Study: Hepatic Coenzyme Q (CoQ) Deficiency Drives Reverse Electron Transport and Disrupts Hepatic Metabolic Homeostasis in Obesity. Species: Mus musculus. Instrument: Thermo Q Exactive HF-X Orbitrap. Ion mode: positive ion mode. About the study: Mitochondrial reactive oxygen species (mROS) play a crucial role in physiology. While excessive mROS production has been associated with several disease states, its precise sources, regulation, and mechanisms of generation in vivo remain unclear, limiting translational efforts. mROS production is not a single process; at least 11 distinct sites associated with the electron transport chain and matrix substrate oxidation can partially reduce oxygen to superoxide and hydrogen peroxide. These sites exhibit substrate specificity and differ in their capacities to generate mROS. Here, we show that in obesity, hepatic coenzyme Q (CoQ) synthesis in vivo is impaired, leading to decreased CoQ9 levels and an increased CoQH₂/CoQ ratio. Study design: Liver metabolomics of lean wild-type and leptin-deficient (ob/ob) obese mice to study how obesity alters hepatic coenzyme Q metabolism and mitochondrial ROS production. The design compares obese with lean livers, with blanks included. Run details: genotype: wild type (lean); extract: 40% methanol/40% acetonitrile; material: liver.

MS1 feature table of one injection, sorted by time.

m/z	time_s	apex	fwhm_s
204.940	891	1.5e5	159
165.139	892	5.3e4	481
244.932	894	1.0e5	315
413.266	894	5.9e4	137
169.127	894	1.8e4	397
386.890	895	3.2e4	95
178.961	898	2.1e4	359
136.950	899	2.1e4	83
344.880	900	4.0e4	94
220.971	903	1.4e5	324
213.639	903	1.8e4	10
116.002	908	2.5e4	246
138.968	909	1.8e5	127
162.929	909	1.1e5	150
317.219	914	3.2e4	14
137.984	916	3.8e4	114
304.937	916	2.1e4	34
179.995	920	4.5e4	118
277.105	920	2.1e4	153
140.999	921	3.5e4	25
182.026	921	2.0e4	50
165.051	923	2.1e5	131
138.968	923	2.0e5	149
96.958	923	1.2e5	276
176.023	923	7.8e4	218
156.979	923	3.0e4	232
303.929	923	2.6e4	20
170.129	923	2.3e4	118
486.838	923	2.0e4	13
219.037	923	1.9e4	21
232.965	923	1.9e4	15
254.947	923	1.8e4	21
112.979	924	1.0e5	68
142.035	924	8.5e4	135
140.032	924	3.9e4	24
236.897	924	3.8e4	90
181.982	924	2.1e4	40
168.063	924	1.8e4	223
198.989	925	1.1e5	89
185.022	925	8.2e4	45
278.908	925	6.5e4	91
297.991	925	6.3e4	18
259.939	925	4.2e4	17
154.005	925	3.7e4	39
182.024	925	3.1e4	87
166.052	925	3.1e4	25
281.921	925	2.7e4	24
274.975	925	2.6e4	14
181.974	925	2.1e4	62
80.989	925	2.0e4	27
143.995	927	2.5e5	26
130.933	927	1.8e5	21
172.944	927	1.4e5	15
124.025	927	1.3e5	25
213.970	927	1.1e5	20
171.960	927	9.8e4	24
222.005	927	8.0e4	80
90.092	927	7.8e4	352
338.968	927	6.6e4	18
256.965	927	5.8e4	17
102.969	927	5.6e4	23
241.050	927	4.3e4	24
279.942	927	3.8e4	34
215.950	927	3.8e4	21
204.016	927	3.4e4	18
200.997	927	3.2e4	93
299.971	927	3.0e4	17
396.905	927	2.8e4	15
420.971	927	2.7e4	15
246.912	927	2.4e4	15
170.926	927	2.3e4	25
159.970	927	2.2e4	27
240.181	927	2.1e4	42
380.873	927	2.1e4	18
404.835	927	2.1e4	22
204.901	927	2.0e4	17
190.954	927	2.0e4	18
297.953	927	1.8e4	26
262.982	928	1.9e5	103
199.039	928	1.6e5	61
255.981	928	9.3e4	18
113.108	928	8.8e4	629
296.957	928	8.2e4	20
214.954	928	7.6e4	17
238.915	928	6.4e4	36
280.926	928	5.7e4	21
362.929	928	5.1e4	43
184.046	928	4.7e4	17
162.006	928	4.5e4	53
257.960	928	4.2e4	18
157.029	928	3.8e4	38
212.936	928	3.3e4	50
301.950	928	3.2e4	18
321.952	928	2.9e4	20
402.922	928	2.4e4	80
256.926	928	2.4e4	33
131.962	930	1.9e5	12
152.071	930	1.4e5	232
140.997	930	1.4e5	136
159.016	930	9.1e4	50
158.973	930	6.4e4	32
320.918	930	6.4e4	89
195.018	930	3.9e4	30
263.911	930	3.7e4	66
378.960	930	3.6e4	18
298.936	930	3.4e4	23
139.973	930	3.2e4	12
147.992	930	2.4e4	25
170.118	930	2.1e4	179
420.866	930	1.9e4	14
120.983	930	1.8e4	13
222.055	930	1.8e4	29
104.071	931	1.9e5	155
116.986	931	1.7e5	46
222.113	931	1.1e5	607
84.081	931	5.9e4	20
219.018	931	4.2e4	15
174.113	931	4.2e4	19
223.097	931	4.0e4	145
159.008	931	3.6e4	165
177.958	931	3.1e4	13
166.086	931	3.0e4	78
86.061	931	2.9e4	172
157.134	931	2.5e4	348
180.102	931	2.4e4	225
109.102	931	2.3e4	155
438.915	931	2.2e4	18
201.018	931	2.2e4	27
210.080	931	2.1e4	20
218.934	931	1.9e4	9
237.028	931	1.9e4	20
194.118	933	2.2e5	180
184.074	933	1.7e5	6
156.962	933	5.3e4	136
128.071	933	4.5e4	148
99.971	933	4.2e4	143
123.085	933	4.0e4	335
218.984	933	2.5e4	12
237.979	933	2.5e4	14
252.144	933	2.2e4	35
255.182	933	2.1e4	7
190.108	933	2.0e4	42
146.165	933	1.9e4	22
508.003	933	1.8e4	21
346.132	933	1.8e4	82
266.106	933	1.8e4	104
194.103	934	3.1e4	30
191.074	934	2.1e4	88
337.143	935	5.3e4	121
97.065	935	2.1e4	260
164.930	935	1.9e4	14
246.181	937	6.2e4	10
147.077	937	2.7e4	26
142.948	937	2.2e4	22
408.180	937	1.9e4	44
178.059	938	3.7e4	33
223.045	940	1.0e5	86
90.056	940	2.4e4	19
120.012	941	5.7e4	66
501.199	941	3.6e4	71
297.022	941	2.8e4	145
189.058	941	2.3e4	138
115.089	941	2.0e4	178
430.162	944	8.6e4	155
124.087	944	6.6e4	39
226.108	944	2.3e4	84
243.134	945	3.9e4	111
95.086	947	1.9e4	167
127.076	947	1.9e4	159
206.152	948	5.6e4	36
182.081	948	2.0e4	133
114.070	950	1.8e4	54
241.006	951	3.0e4	142
283.045	953	3.7e4	142
263.038	954	2.4e5	146
282.048	955	4.5e4	101
264.037	955	2.5e4	107
197.989	957	7.8e4	139
371.163	957	1.9e4	181
123.056	960	2.5e5	45
457.161	961	2.9e4	54
237.164	963	5.6e4	171
131.086	963	4.6e4	197
241.100	963	1.8e4	206
240.001	964	1.8e5	140
199.009	964	9.5e4	141
174.973	964	8.4e4	139
330.098	964	3.2e4	165
210.074	964	2.2e4	286
240.998	965	1.2e5	142
124.087	965	7.0e4	44
235.061	965	3.3e4	121
341.015	965	2.6e4	83
167.107	965	2.0e4	137
264.041	965	1.8e4	102
327.008	967	2.7e4	163
303.087	967	2.0e4	177
265.035	967	2.0e4	67
150.027	968	7.7e4	166
118.066	968	2.3e4	257
115.955	968	1.8e4	144
224.095	969	4.3e4	331
113.060	969	2.8e4	162
85.052	969	1.8e4	152
403.151	969	1.8e4	133
359.026	971	6.6e4	148
240.005	971	5.4e4	143
259.061	972	3.8e4	173
155.070	975	3.4e4	165
221.090	975	2.3e4	184
114.114	976	1.8e4	122
220.991	982	7.2e4	143
329.005	983	2.7e4	160
316.905	983	2.2e4	146
254.975	985	7.1e4	145
317.978	986	2.4e4	138
318.976	986	2.1e4	132
274.932	991	7.6e4	121
84.045	994	2.0e4	248
503.319	997	2.0e4	10
243.158	998	2.5e4	11
114.114	998	1.9e4	38
124.087	1000	6.9e4	15
100.076	1001	4.2e4	205
216.036	1001	2.1e4	129
114.069	1002	1.8e4	22
245.079	1004	2.6e4	145
286.968	1009	1.9e4	122
124.059	1009	1.9e4	163
241.105	1017	2.1e4	122
224.084	1020	8.8e4	180
101.116	1020	3.7e4	427
157.123	1020	2.9e4	153
183.063	1020	2.0e4	149
130.967	1021	4.9e4	312
261.077	1021	4.1e4	178
211.094	1021	2.5e4	132
132.965	1021	2.5e4	192
360.128	1021	2.3e4	176
360.147	1021	1.8e4	118
161.024	1023	6.6e4	142
274.894	1023	3.0e4	149
394.956	1023	2.3e4	125
292.127	1023	2.2e4	158
199.987	1023	2.1e4	23
119.086	1024	4.1e4	148
113.071	1024	1.8e4	192
203.053	1025	1.9e4	57
175.144	1027	6.3e4	44
195.100	1027	2.1e4	133
208.991	1034	3.6e4	138
89.080	1038	4.0e4	344
257.100	1041	1.9e4	130
195.088	1042	4.8e4	155
114.114	1043	1.9e4	37
226.081	1045	3.0e4	165
149.060	1049	5.1e4	159
263.056	1050	7.3e4	170
163.112	1057	2.0e4	272
132.102	1057	1.8e4	236
294.923	1060	2.1e4	142
247.227	1061	4.7e4	145
313.144	1062	1.8e5	31
231.066	1062	1.1e5	157
420.332	1062	4.7e4	27
83.086	1062	3.2e4	347
91.055	1064	8.5e4	149
171.138	1064	6.0e4	158
352.909	1064	4.3e4	125
276.196	1064	3.9e4	77
199.170	1064	3.4e4	140
233.175	1064	2.1e4	132
381.298	1065	2.3e5	14
316.979	1065	1.6e5	137
334.137	1065	2.8e4	170
228.196	1065	2.5e4	71
353.267	1065	2.2e4	18
391.284	1068	2.4e5	15
413.267	1068	1.8e5	14
393.298	1068	1.6e5	14
338.342	1068	3.4e4	12
239.128	1068	2.0e4	159
163.076	1069	5.4e4	335
128.107	1069	5.4e4	480
206.090	1069	4.2e4	205
388.342	1069	3.2e4	14
151.123	1070	1.9e5	284
229.051	1070	1.6e5	158
136.074	1070	8.3e4	151
289.072	1070	4.5e4	351
138.111	1070	2.7e4	164
301.141	1072	1.6e5	157
335.125	1072	7.0e4	89
419.316	1072	4.6e4	11
441.298	1072	4.5e4	8
316.188	1072	3.3e4	90
261.110	1072	2.6e4	86
225.110	1073	2.5e4	150
255.157	1073	2.5e4	44
150.128	1073	1.9e4	157
287.092	1075	2.3e4	95
358.368	1077	1.8e5	17
187.999	1077	2.8e4	128
156.139	1077	2.7e4	136
157.084	1082	2.7e4	77
219.186	1082	2.4e4	33
129.053	1083	4.2e4	163
233.202	1083	2.8e4	25
315.087	1084	2.5e4	212
133.076	1086	1.8e4	157
165.139	1087	7.8e4	78
251.056	1087	2.2e4	65
278.903	1089	3.3e4	93
147.931	1091	3.6e4	103
256.300	1093	1.7e5	21
120.081	1093	1.5e5	85
191.154	1093	9.1e4	58
265.116	1093	5.4e4	145
205.170	1093	4.8e4	51
178.142	1095	2.0e4	97
400.887	1095	1.8e4	71
194.079	1097	3.4e4	102
134.097	1098	2.5e4	163
264.955	1100	1.8e4	95
382.877	1102	2.1e4	64
619.527	1105	2.8e4	24
177.139	1108	1.5e5	190
647.559	1112	5.3e4	32
242.973	1112	4.0e4	89
148.095	1121	1.9e4	164
175.123	1130	5.7e4	136
322.910	1130	2.5e4	88
187.012	1131	6.3e4	102
255.075	1133	3.1e4	100
240.056	1134	1.1e5	103
147.978	1134	2.4e4	53
256.070	1135	1.2e5	109
326.844	1135	8.3e4	56
162.993	1135	5.8e4	99
343.004	1135	5.7e4	77
142.123	1135	4.7e4	226
154.947	1135	3.3e4	103
304.899	1135	2.5e4	102
189.010	1137	3.0e4	106
277.943	1137	2.6e4	60
363.874	1137	2.5e4	64
240.181	1138	4.6e4	93
222.893	1138	3.8e4	27
267.885	1138	3.7e4	45
365.872	1138	3.4e4	56
325.849	1138	1.9e4	44
278.938	1139	7.0e4	64
192.888	1139	6.3e4	72
345.002	1139	5.3e4	75
229.034	1139	3.9e4	67
227.035	1141	8.5e4	73
265.887	1141	4.7e4	43
220.895	1141	3.8e4	49
324.846	1142	1.7e5	57
210.899	1142	1.5e5	81
322.848	1142	1.3e5	64
171.993	1142	2.5e4	59
212.897	1143	1.3e5	86
194.886	1143	5.6e4	67
242.054	1143	4.9e4	109
214.895	1143	3.1e4	72
758.570	1143	3.0e4	103
328.988	1143	2.7e4	60
356.818	1145	2.1e4	45
295.098	1146	2.9e4	57
145.014	1147	2.2e4	14
181.034	1149	1.3e5	39
330.986	1153	2.4e4	80
195.073	1154	1.9e4	42
164.991	1156	2.5e4	92
705.583	1158	6.3e4	99
701.631	1158	3.2e4	108
145.014	1158	1.9e4	14
195.173	1160	1.9e4	35
239.217	1160	1.8e4	14
706.587	1168	3.4e4	88
149.931	1169	3.7e4	21
147.931	1172	3.8e4	22
111.922	1176	1.8e4	96
152.949	1179	6.6e4	113
742.658	1180	1.9e4	172
700.628	1182	6.2e4	126
274.910	1184	1.8e4	117
167.155	1184	1.8e4	59
168.946	1186	4.4e4	163
741.654	1188	4.0e4	159
241.032	1206	2.3e4	119
90.527	1210	6.8e4	117
264.943	1210	1.8e4	125
192.138	1212	2.5e4	25
198.971	1216	4.4e4	140
196.181	1219	6.0e4	27
139.123	1219	5.5e4	110
239.998	1219	2.1e4	116
101.108	1238	2.0e4	52
